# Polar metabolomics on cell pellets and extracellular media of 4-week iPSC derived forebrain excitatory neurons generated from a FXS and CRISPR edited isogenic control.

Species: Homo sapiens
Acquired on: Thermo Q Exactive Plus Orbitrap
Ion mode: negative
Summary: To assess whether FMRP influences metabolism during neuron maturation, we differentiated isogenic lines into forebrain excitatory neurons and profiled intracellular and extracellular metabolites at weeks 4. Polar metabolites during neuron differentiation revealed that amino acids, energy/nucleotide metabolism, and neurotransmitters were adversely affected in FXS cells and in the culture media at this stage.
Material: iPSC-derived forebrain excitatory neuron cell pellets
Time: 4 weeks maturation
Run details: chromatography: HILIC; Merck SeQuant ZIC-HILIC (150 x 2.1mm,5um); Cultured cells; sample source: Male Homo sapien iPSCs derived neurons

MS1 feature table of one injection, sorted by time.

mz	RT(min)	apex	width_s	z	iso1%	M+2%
91.029	0.21	8.6e5	23	-	-	-
123.055	0.21	4.5e5	9	-	-	-
80.964	0.23	4.0e5	22	-	-	-
123.055	0.35	4.5e5	19	-	-	-
91.029	0.59	8.6e5	13	-	-	-
98.023	0.76	4.7e5	35	1	6	-
121.051	0.89	8.5e5	28	-	-	-
92.024	0.93	6.7e5	22	-	-	-
76.003	1.03	1.7e5	15	-	-	-
92.024	1.20	7.0e5	12	-	-	-
82.029	1.27	1.1e6	29	-	-	-
123.055	1.27	9.3e5	39	-	-	-
136.051	1.27	8.9e5	36	-	-	-
81.045	1.27	7.4e5	19	-	-	-
98.024	1.35	7.4e5	34	-	-	-
117.020	1.37	2.2e5	13	-	-	-
241.084	1.37	1.6e5	3	-	-	-
166.054	1.42	1.0e6	10	-	-	-
117.020	1.49	3.0e5	6	-	-	-
230.105	1.49	2.4e5	3	-	-	-
239.105	1.49	2.1e5	9	-	-	-
229.084	1.49	1.7e5	10	-	-	-
158.054	1.49	1.5e5	10	-	-	-
232.084	1.49	1.4e5	3	-	-	-
251.105	1.49	1.4e5	10	-	-	-
224.094	1.49	1.4e5	10	-	-	-
240.089	1.49	1.4e5	3	-	-	-
252.101	1.49	1.3e5	3	-	-	-
166.054	1.54	1.1e6	29	-	-	-
132.019	1.61	1.2e6	6	-	-	-
75.007	1.61	1.1e6	70	-	-	-
76.987	1.61	1.1e6	6	-	-	-
228.089	1.61	1.1e6	3	-	-	-
166.061	1.61	1.0e6	6	-	-	-
178.062	1.61	9.5e5	6	-	-	-
100.998	1.61	9.2e5	6	-	-	-
155.035	1.61	9.2e5	6	-	-	-
98.035	1.61	8.7e5	6	-	-	-
193.072	1.61	8.6e5	6	-	-	-
143.035	1.61	8.6e5	6	-	-	-
135.019	1.61	8.5e5	6	-	-	-
169.051	1.61	8.3e5	6	-	-	-
237.090	1.61	8.2e5	3	-	-	-
127.050	1.61	8.1e5	6	-	-	-
199.062	1.61	7.4e5	6	-	-	-
205.073	1.61	7.4e5	6	-	-	-
148.062	1.61	7.1e5	6	-	-	-
243.100	1.61	7.1e5	3	-	-	-
239.105	1.61	6.9e5	3	-	-	-
115.014	1.61	6.8e5	6	-	-	-
97.003	1.61	6.7e5	6	-	-	-
229.084	1.61	6.5e5	3	-	-	-
177.041	1.61	6.5e5	6	-	-	-
176.057	1.61	6.5e5	6	-	-	-
106.048	1.61	6.3e5	6	-	-	-
224.094	1.61	6.1e5	3	-	-	-
203.057	1.61	6.0e5	6	-	-	-
182.047	1.61	5.9e5	6	-	-	-
153.030	1.61	5.7e5	6	-	-	-
242.105	1.61	5.7e5	3	-	-	-
94.040	1.61	5.6e5	6	-	-	-
158.054	1.61	5.4e5	6	-	-	-
255.100	1.61	5.4e5	3	-	-	-
137.046	1.61	5.4e5	16	-	-	-
230.105	1.61	5.4e5	3	-	-	-
115.050	1.61	5.3e5	27	-	-	-
241.084	1.61	5.3e5	3	-	-	-
119.035	1.61	5.2e5	6	-	-	-
230.068	1.61	5.2e5	3	-	-	-
126.030	1.61	5.1e5	6	-	-	-
227.105	1.61	4.9e5	3	-	-	-
100.984	1.61	4.9e5	4	-	-	-
172.051	1.61	4.9e5	6	-	-	-
212.057	1.61	4.9e5	6	-	-	-
123.030	1.61	4.8e5	6	-	-	-
190.062	1.61	4.8e5	6	-	-	-
251.105	1.61	4.8e5	3	-	-	-
80.010	1.61	4.7e5	4	-	-	-
149.054	1.61	4.7e5	6	-	-	-
201.089	1.61	4.6e5	6	-	-	-
170.046	1.61	4.6e5	6	-	-	-
149.035	1.61	4.6e5	6	-	-	-
93.045	1.61	4.5e5	6	-	-	-
174.041	1.61	4.5e5	4	-	-	-
226.073	1.61	4.4e5	3	-	-	-
217.073	1.61	4.4e5	6	-	-	-
144.019	1.61	4.4e5	6	-	-	-
223.074	1.61	4.3e5	3	-	-	-
125.071	1.61	4.2e5	22	-	-	-
253.085	1.61	4.2e5	3	-	-	-
197.083	1.61	4.2e5	6	-	-	-
240.089	1.61	4.2e5	3	-	-	-
257.116	1.61	4.1e5	3	-	-	-
232.084	1.61	4.1e5	3	-	-	-
252.101	1.61	4.1e5	3	-	-	-
267.101	1.61	4.0e5	3	-	-	-
227.069	1.61	3.9e5	3	-	-	-
100.003	1.61	3.9e5	20	-	-	-
264.101	1.61	3.8e5	4	-	-	-
218.104	1.61	3.7e5	6	-	-	-
213.078	1.61	3.7e5	6	-	-	-
180.077	1.61	3.7e5	20	-	-	-
259.095	1.61	3.6e5	4	-	-	-
226.110	1.61	3.6e5	3	-	-	-
187.073	1.61	3.6e5	6	-	-	-
216.053	1.61	3.6e5	6	-	-	-
269.116	1.61	3.6e5	3	-	-	-
108.032	1.61	3.5e5	6	-	-	-
215.094	1.61	3.5e5	20	-	-	-
84.019	1.61	3.5e5	14	-	-	-
206.068	1.61	3.5e5	6	-	-	-
137.071	1.61	3.3e5	26	-	-	-
186.042	1.61	3.3e5	6	-	-	-
231.100	1.61	3.2e5	4	-	-	-
281.116	1.61	3.2e5	4	-	-	-
187.081	1.61	3.2e5	6	-	-	-
189.041	1.61	3.2e5	6	-	-	-
72.992	1.61	3.2e5	16	-	-	-
278.117	1.61	3.2e5	4	-	-	-
167.057	1.61	3.1e5	6	-	-	-
249.090	1.61	3.1e5	4	-	-	-
72.008	1.61	3.0e5	9	-	-	-
242.068	1.61	3.0e5	4	-	-	-
84.044	1.61	2.9e5	6	-	-	-
246.100	1.61	2.9e5	4	-	-	-
220.084	1.61	2.8e5	3	-	-	-
175.098	1.61	2.8e5	6	-	-	-
222.078	1.61	2.8e5	4	-	-	-
188.082	1.61	2.8e5	6	-	-	-
231.089	1.61	2.7e5	4	-	-	-
160.070	1.61	2.7e5	6	-	-	-
238.085	1.61	2.7e5	4	-	-	-
221.068	1.61	2.6e5	4	-	-	-
244.121	1.61	2.5e5	4	-	-	-
254.116	1.61	2.5e5	4	-	-	-
282.111	1.61	2.5e5	4	-	-	-
152.082	1.61	2.5e5	20	-	-	-
241.121	1.61	2.5e5	4	-	-	-
253.121	1.61	2.4e5	4	-	-	-
257.080	1.61	2.4e5	4	-	-	-
256.096	1.61	2.3e5	4	-	-	-
227.094	1.61	2.3e5	4	-	-	-
148.087	1.61	2.3e5	6	-	-	-
181.072	1.61	2.2e5	6	-	-	-
226.085	1.61	2.2e5	3	-	-	-
271.096	1.61	2.2e5	4	-	-	-
235.074	1.61	2.2e5	4	-	-	-
160.087	1.61	2.2e5	4	-	-	-
188.046	1.61	2.1e5	6	-	-	-
238.073	1.61	2.1e5	4	-	-	-
258.100	1.61	2.1e5	4	-	-	-
234.100	1.61	2.1e5	3	-	-	-
85.039	1.61	2.1e5	14	-	-	-
146.965	1.61	2.1e5	6	-	-	-
276.101	1.61	2.1e5	4	-	-	-
233.068	1.61	2.1e5	4	-	-	-
270.111	1.61	2.0e5	4	-	-	-
142.061	1.61	2.0e5	7	-	-	-
271.132	1.61	2.0e5	4	-	-	-
296.127	1.61	2.0e5	4	-	-	-
228.053	1.61	2.0e5	4	-	-	-
263.105	1.61	1.9e5	4	-	-	-
294.112	1.61	1.9e5	4	-	-	-
280.096	1.61	1.9e5	4	-	-	-
265.121	1.61	1.8e5	4	-	-	-
292.132	1.61	1.8e5	4	-	-	-
256.084	1.61	1.8e5	4	-	-	-
280.132	1.61	1.8e5	4	-	-	-
192.041	1.61	1.8e5	9	-	-	-
82.048	1.61	1.8e5	14	-	-	-
245.116	1.61	1.8e5	4	-	-	-
272.116	1.61	1.7e5	4	-	-	-
285.111	1.61	1.7e5	4	-	-	-
112.998	1.61	1.7e5	14	-	-	-
305.128	1.61	1.7e5	4	-	-	-
269.080	1.61	1.7e5	4	-	-	-
290.117	1.61	1.6e5	4	-	-	-
284.127	1.61	1.6e5	4	-	-	-
229.121	1.61	1.6e5	4	-	-	-
273.111	1.61	1.6e5	4	-	-	-
245.079	1.61	1.6e5	4	-	-	-
309.123	1.61	1.5e5	4	-	-	-
126.066	1.61	1.5e5	20	-	-	-
162.055	1.61	1.5e5	6	-	-	-
233.104	1.61	1.5e5	3	-	-	-
126.055	1.61	1.5e5	23	-	-	-
247.095	1.61	1.5e5	4	-	-	-
312.122	1.61	1.5e5	4	-	-	-
308.127	1.61	1.4e5	4	-	-	-
287.127	1.61	1.4e5	4	-	-	-
229.109	1.61	1.4e5	4	-	-	-
298.143	1.61	1.4e5	4	-	-	-
232.120	1.61	1.4e5	4	-	-	-
256.121	1.61	1.4e5	4	-	-	-
310.143	1.61	1.3e5	4	-	-	-
279.100	1.61	1.3e5	4	-	-	-
260.116	1.61	1.3e5	4	-	-	-
228.932	1.64	1.1e6	3	-	-	-
139.975	1.64	9.4e5	6	-	-	-
244.906	1.64	4.6e5	4	-	-	-
